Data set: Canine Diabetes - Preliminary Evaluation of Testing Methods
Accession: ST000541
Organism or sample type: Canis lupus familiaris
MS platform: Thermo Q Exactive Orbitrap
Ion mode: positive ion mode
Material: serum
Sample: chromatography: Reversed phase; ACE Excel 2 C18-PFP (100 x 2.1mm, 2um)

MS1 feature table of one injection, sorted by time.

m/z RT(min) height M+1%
75.031 2.49 4.8e5 -
176.066 2.49 4.6e5 -
86.993 2.49 1.8e5 -
285.178 2.49 1.4e5 -
72.080 2.49 9.3e4 -
263.196 2.50 7.1e5 -
432.238 2.50 4.7e5 -
347.148 2.50 4.6e5 -
137.118 2.50 3.7e5 -
87.093 2.50 2.8e5 -
301.142 2.50 2.6e5 -
73.028 2.50 2.6e5 -
176.091 2.50 2.3e5 -
113.023 2.50 2.0e5 -
232.026 2.51 3.7e5 -
79.520 2.51 1.6e5 -
363.120 2.51 7.8e4 -
83.060 2.52 7.7e5 -
234.065 2.53 2.4e5 -
126.990 2.53 1.7e5 -
110.009 2.55 2.4e5 -
141.091 2.55 1.3e5 -
104.034 2.55 9.2e4 -
188.054 2.56 9.3e5 -
118.050 2.57 9.4e4 -
169.060 2.59 1.7e5 -
223.988 2.59 1.4e5 -
204.028 2.59 1.0e5 -
151.035 2.59 8.8e4 -
139.982 2.60 6.9e5 -
123.055 2.60 3.5e5 -
212.102 2.60 8.5e4 -
184.108 2.63 4.6e5 -
157.097 2.63 3.1e5 -
130.086 2.63 2.9e5 -
129.055 2.63 1.4e5 -
120.077 2.63 1.1e5 -
129.091 2.63 1.1e5 -
110.060 2.66 1.4e5 -
136.048 2.66 8.4e4 -
294.154 2.70 7.7e5 14
142.962 2.70 1.2e5 -
203.007 2.71 3.2e5 -
226.083 2.71 2.7e5 9
273.107 2.71 1.8e5 -
181.026 2.71 1.3e5 -
302.145 2.71 1.1e5 -
198.052 2.71 1.0e5 -
144.102 2.73 1.0e5 -
127.075 2.74 1.1e5 -
152.947 2.77 9.3e4 -
113.034 2.81 2.2e5 -
169.060 2.84 1.0e5 -
121.040 2.88 3.7e5 5
280.090 2.90 2.8e5 12
198.112 2.90 2.1e5 13
304.113 2.90 8.1e4 -
251.074 2.91 2.4e5 6
229.093 2.91 1.2e5 -
164.054 2.91 9.7e4 -
202.107 2.92 1.8e5 -
114.055 2.96 4.1e5 7
160.108 2.96 1.3e5 -
129.066 3.00 5.7e5 6
145.049 3.00 1.9e5 -
276.143 3.00 1.4e5 -
302.145 3.00 9.6e4 -
158.154 3.01 1.1e5 -
151.039 3.02 9.2e5 8
133.520 3.02 1.4e5 -
124.515 3.02 1.1e5 -
144.102 3.02 7.9e4 -
194.084 3.04 1.6e5 -
116.107 3.08 3.6e5 7
156.065 3.15 2.0e5 -
185.092 3.15 9.3e4 -
143.081 3.17 1.2e5 -
131.070 3.20 1.5e5 -
113.060 3.21 4.2e5 4
153.052 3.21 4.0e5 6
273.107 3.22 1.0e5 -
211.118 3.24 1.1e5 -
149.940 3.25 1.2e5 -
142.962 3.25 1.0e5 -
127.075 3.29 1.0e5 -
344.133 3.31 9.8e4 19
194.084 3.34 1.7e5 -
160.972 3.34 1.0e5 -
83.060 3.36 8.3e5 6
111.039 3.36 1.9e5 -
142.962 3.36 1.5e5 -
167.977 3.36 1.1e5 -
190.002 3.36 1.0e5 -
77.038 3.38 1.4e5 -
121.065 3.38 1.1e5 -
100.932 3.38 1.0e5 -
119.049 3.39 7.3e5 7
266.033 3.39 7.2e5 13
147.044 3.39 6.7e5 11
220.037 3.39 5.2e5 -
171.075 3.39 4.8e5 -
363.154 3.39 4.0e5 22
210.083 3.39 3.2e5 -
107.049 3.39 3.2e5 -
142.095 3.39 3.0e5 -
186.981 3.39 2.2e5 -
226.045 3.39 2.0e5 -
385.136 3.39 1.9e5 -
282.005 3.39 1.8e5 -
275.109 3.39 1.4e5 -
91.053 3.39 1.3e5 -
187.097 3.39 1.1e5 -
120.056 3.39 1.0e5 -
401.101 3.39 9.7e4 -
182.337 3.39 9.3e4 -
108.536 3.40 1.1e5 -
260.160 3.40 1.1e5 -
162.007 3.41 1.9e5 -
129.979 3.41 1.1e5 -
82.026 3.41 1.1e5 -
168.063 3.42 1.9e5 -
97.028 3.42 1.9e5 -
141.071 3.42 8.9e4 -
146.117 3.45 1.1e5 -
146.081 3.46 2.9e5 6
187.039 3.46 1.4e5 -
187.964 3.48 1.0e5 -
178.047 3.52 7.9e4 -
156.042 3.55 1.8e5 -
181.053 3.56 2.0e5 -
175.040 3.58 9.4e4 -
105.003 3.64 2.7e5 6
186.112 3.65 1.7e5 -
282.119 3.68 5.5e5 12
147.065 3.68 2.1e5 -
79.520 3.68 1.6e5 -
164.091 3.68 1.1e5 -
111.044 3.68 9.2e4 -
169.047 3.69 2.3e5 -
122.528 3.69 1.5e5 -
142.961 3.71 1.1e5 -
144.102 3.71 1.0e5 -
159.113 3.75 3.4e5 9
115.050 3.76 8.2e4 -
134.987 3.78 2.7e5 -
142.961 3.78 9.7e4 -
138.052 3.79 9.8e4 -
144.065 3.80 4.0e5 7
131.930 3.80 7.9e4 -
221.092 3.83 3.3e5 13
142.961 3.83 1.0e5 -
172.119 3.88 1.3e5 -
192.159 3.96 1.2e5 -
81.014 3.96 9.6e4 -
142.962 3.97 1.1e5 -
159.076 3.99 2.6e5 -
204.134 4.02 5.0e5 10
203.022 4.05 8.9e4 -
101.060 4.06 3.7e5 7
141.052 4.06 3.6e5 -
176.074 4.06 1.6e5 -
139.086 4.06 1.3e5 -
148.096 4.06 8.7e4 -
126.066 4.19 2.4e5 -
242.113 4.19 1.2e5 12
262.037 4.20 1.0e5 -
172.096 4.22 1.8e5 -
139.036 4.22 1.5e5 -
142.962 4.22 1.0e5 -
116.528 4.22 8.8e4 -
190.107 4.22 7.8e4 -
151.096 4.29 3.2e5 7
168.123 4.29 1.2e5 -
173.078 4.30 8.7e5 7
155.081 4.30 1.5e5 -
196.154 4.30 8.0e4 -
142.962 4.37 9.8e4 -
203.139 4.43 2.2e5 9
142.962 4.45 9.7e4 -
200.972 4.56 1.4e5 -
142.962 4.57 9.6e4 -
157.083 4.60 1.4e5 -
97.008 4.62 1.8e5 -
141.978 4.62 9.3e4 -
142.961 4.67 9.7e4 -
157.974 4.69 2.2e5 -
187.986 4.69 1.0e5 -
115.039 4.70 2.2e5 -
173.043 4.72 5.9e5 7
151.061 4.72 5.3e5 6
142.961 4.72 9.3e4 -
116.966 4.80 5.6e5 -
176.980 4.80 1.3e5 -
138.991 4.80 1.0e5 -
114.971 4.80 9.5e4 -
193.068 4.80 8.1e4 -
106.992 4.82 2.4e5 -
146.937 4.82 1.3e5 -
129.055 4.82 9.9e4 -
102.021 4.82 9.0e4 -
90.020 4.82 8.7e4 -
174.985 4.83 8.0e4 -
226.104 4.84 2.4e5 9
152.997 4.84 2.3e5 -
166.986 4.86 3.1e5 -
144.065 4.86 2.8e5 7
106.963 4.86 8.8e4 -
144.961 4.87 1.4e5 -
86.993 4.87 1.1e5 -
142.962 4.87 1.0e5 -
130.016 4.87 7.9e4 -
132.998 4.88 9.1e4 -
153.066 4.92 1.0e5 -
130.965 4.96 9.7e5 -
88.525 4.96 1.4e5 -
125.002 4.97 2.8e5 -
126.998 4.98 4.5e5 -
164.970 4.98 1.0e5 -
99.003 5.00 3.8e5 -
164.948 5.00 2.2e5 -
93.015 5.00 9.4e4 -
152.947 5.01 9.8e4 -
122.057 5.02 7.6e5 6
126.027 5.02 9.4e4 -
145.000 5.02 8.5e4 -
142.962 5.05 1.0e5 15
83.022 5.14 4.7e5 -
129.055 5.14 9.2e4 -
142.962 5.18 1.1e5 -
163.965 5.24 8.3e4 -
129.054 5.25 8.7e4 -
189.123 5.26 8.2e4 -
105.003 5.29 2.9e5 15
163.003 5.29 9.7e4 -
134.958 5.29 9.2e4 -
163.940 5.29 7.8e4 -
162.112 5.32 4.5e5 8
161.969 5.32 1.9e5 -
121.072 5.34 1.8e5 -
159.029 5.37 9.6e4 -
142.962 5.37 8.9e4 -
129.055 5.41 7.8e4 -
153.956 5.42 1.1e5 -
142.962 5.45 7.9e4 -
128.019 5.51 4.9e5 -
258.108 5.51 1.4e5 -
142.962 5.51 1.0e5 -
112.050 5.52 1.3e5 -
222.079 5.63 3.5e5 8
152.070 5.68 4.6e5 8
290.085 5.68 4.2e5 12
136.061 5.69 3.0e5 -
122.019 5.73 5.7e5 -
142.962 5.73 9.5e4 -
117.536 5.75 1.5e5 -
104.107 5.75 9.1e4 -
129.044 5.76 1.8e5 -
120.039 5.76 1.7e5 -
176.013 5.78 1.0e5 -
169.047 5.80 8.0e4 -
134.045 5.82 9.8e4 -
150.014 5.83 6.0e5 -
148.018 5.83 1.7e5 -
180.989 5.83 1.7e5 -
130.050 5.85 1.7e5 -
151.030 5.85 1.2e5 -
160.035 5.85 1.1e5 -
88.521 5.85 9.2e4 -
244.061 5.85 8.2e4 -
222.079 5.86 6.4e5 8
220.100 5.86 1.7e5 -
247.128 5.88 3.9e5 11
137.046 5.88 1.9e5 -
199.996 5.88 9.6e4 -
120.024 5.89 4.1e5 -
130.008 5.89 3.1e5 -
195.968 5.89 9.8e4 -
211.002 5.89 8.1e4 -
431.387 5.90 6.3e5 27
140.143 5.90 2.5e5 10
128.641 5.90 2.1e5 -
256.274 5.90 1.4e5 19
227.188 5.90 1.1e5 30
146.150 5.90 9.1e4 34
157.170 5.92 6.1e5 9
85.088 5.92 1.2e5 -
120.128 5.92 1.0e5 -
158.003 5.93 5.9e5 -
120.039 5.94 1.3e5 -
129.044 5.96 4.7e5 -
200.128 5.96 2.2e5 -
171.113 5.96 1.3e5 -
203.022 5.96 1.0e5 -
117.536 5.96 8.0e4 -
251.136 5.96 7.9e4 -
227.139 5.97 7.9e4 -
140.045 5.98 1.1e5 -
272.087 5.98 8.8e4 -
257.112 6.00 2.0e5 -
189.123 6.00 1.7e5 -
189.102 6.00 8.2e4 -
149.071 6.01 1.4e5 -
165.066 6.01 1.1e5 -
188.128 6.04 9.6e4 -
90.055 6.05 4.1e5 5
315.111 6.06 1.4e5 -
82.537 6.08 6.7e5 -
215.138 6.09 1.6e5 -
182.081 6.09 1.2e5 -
102.013 6.09 8.0e4 -
174.534 6.10 7.2e5 14
100.033 6.10 5.2e5 -
138.043 6.10 4.9e5 -
328.124 6.10 4.4e5 -
163.026 6.10 4.4e5 -
537.168 6.10 4.1e5 -
408.148 6.10 2.9e5 -
332.249 6.10 2.5e5 42
307.043 6.10 2.3e5 -
353.039 6.10 2.2e5 -
133.049 6.10 1.9e5 -
314.145 6.10 1.9e5 -
140.082 6.10 1.8e5 -
257.045 6.10 1.5e5 -
154.021 6.10 1.5e5 -
195.047 6.10 1.2e5 -
166.072 6.10 1.2e5 -
124.076 6.10 1.1e5 -
157.083 6.12 6.2e5 6
101.528 6.12 1.9e5 -
116.546 6.12 1.4e5 -
248.148 6.12 1.1e5 -
135.101 6.12 1.1e5 -
152.128 6.12 1.0e5 -
210.079 6.13 1.4e5 -
256.097 6.14 2.7e5 11
131.974 6.14 1.2e5 -
177.957 6.14 8.2e4 -
152.031 6.14 7.8e4 -
262.128 6.16 1.8e5 -
119.001 6.16 1.6e5 -
153.066 6.17 1.0e5 -
90.548 6.17 1.0e5 -
186.018 6.17 9.2e4 -
122.547 6.18 2.3e5 -
83.536 6.18 1.1e5 -
89.507 6.20 3.5e5 -
171.112 6.20 2.5e5 -
125.060 6.20 1.3e5 -
144.102 6.20 1.2e5 -
143.070 6.20 1.0e5 -
208.039 6.20 8.5e4 -
190.993 6.20 8.1e4 -
279.100 6.21 3.4e5 -
124.087 6.21 1.8e5 -
77.999 6.21 1.5e5 -
186.956 6.22 3.1e5 -
151.035 6.22 2.6e5 -
172.956 6.22 2.2e5 -
201.567 6.22 1.3e5 -
158.027 6.24 5.6e5 -
322.054 6.24 3.4e5 -
132.003 6.24 3.0e5 -
156.138 6.24 2.4e5 -
107.049 6.25 9.4e5 -
250.038 6.25 8.0e5 17
77.038 6.25 6.8e5 -
91.054 6.25 5.2e5 -
79.054 6.25 3.4e5 -
210.050 6.25 3.3e5 -
104.062 6.25 2.7e5 -
121.077 6.25 2.6e5 -
148.076 6.25 2.4e5 -
190.085 6.25 2.1e5 -
118.065 6.25 1.9e5 -
266.010 6.25 1.7e5 -
369.111 6.25 1.6e5 -
331.165 6.25 1.5e5 -
155.080 6.25 1.4e5 -
166.310 6.26 5.6e5 -
165.859 6.26 4.2e5 -
82.022 6.26 2.2e5 -
121.065 6.26 1.2e5 -
102.128 6.27 6.7e5 8
108.536 6.27 1.5e5 -
125.097 6.27 9.3e4 -
84.057 6.27 8.9e4 -
191.138 6.28 1.3e5 -
90.507 6.28 8.7e4 -
118.123 6.30 5.3e5 -
341.011 6.30 4.6e5 12
317.994 6.30 2.4e5 -
264.975 6.30 1.2e5 -
325.089 6.30 1.0e5 -
129.066 6.30 9.0e4 -
162.007 6.30 8.6e4 -
271.092 6.31 3.5e5 -
132.020 6.31 3.4e5 -
125.023 6.31 2.7e5 -
120.512 6.31 2.6e5 -
